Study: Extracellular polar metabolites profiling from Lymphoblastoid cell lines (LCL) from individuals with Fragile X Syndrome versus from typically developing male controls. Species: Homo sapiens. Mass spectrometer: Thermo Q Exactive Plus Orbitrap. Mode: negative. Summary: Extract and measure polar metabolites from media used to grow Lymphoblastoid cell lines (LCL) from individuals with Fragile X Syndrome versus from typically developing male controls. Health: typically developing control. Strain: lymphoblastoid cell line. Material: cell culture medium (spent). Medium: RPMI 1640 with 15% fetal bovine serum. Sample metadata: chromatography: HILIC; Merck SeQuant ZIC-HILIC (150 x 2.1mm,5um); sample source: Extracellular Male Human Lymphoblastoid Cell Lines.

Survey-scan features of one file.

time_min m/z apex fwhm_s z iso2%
7.86 310.105 5.5e4 7 - -
7.86 157.013 4.8e4 7 - -
7.89 95.979 3.2e5 17 - -
7.89 135.044 1.8e5 54 - -
7.89 292.104 1.4e5 13 1 -
7.89 260.980 1.1e5 3 - -
7.89 233.043 8.8e4 13 - -
7.89 233.991 7.5e4 11 - -
7.89 293.029 6.3e4 10 - -
7.89 113.034 6.3e4 6 - -
7.89 412.087 6.2e4 9 - -
7.89 131.070 5.0e4 6 - -
7.89 214.930 5.0e4 6 - -
7.89 96.016 5.0e4 6 - -
7.89 297.244 4.7e4 26 - -
7.89 463.094 8.1e4 20 1 -
7.89 258.922 7.6e4 10 - -
7.91 111.007 3.4e5 10 - -
7.91 482.999 2.1e5 26 - -
7.91 139.983 1.8e5 16 - -
7.91 306.100 1.7e5 7 - -
7.91 427.126 1.2e5 32 - -
7.91 197.054 7.4e4 11 - -
7.91 260.919 6.5e4 10 - -
7.91 185.111 6.5e4 20 - -
7.91 81.033 6.3e4 7 - -
7.91 424.087 5.5e4 9 - -
7.93 271.091 1.4e5 7 - -
7.93 135.970 1.2e5 7 - -
7.93 150.055 1.0e5 16 - -
7.93 356.959 5.9e4 27 - -
7.93 161.052 5.2e4 6 - -
7.96 353.090 3.6e5 11 1 -
7.96 130.061 3.2e5 6 - -
7.96 194.049 3.1e5 13 - -
7.96 120.056 2.2e5 10 - -
7.96 170.996 1.2e5 30 - -
7.96 352.093 8.5e4 11 - -
7.96 140.071 7.8e4 16 - -
7.96 158.126 6.3e4 17 - -
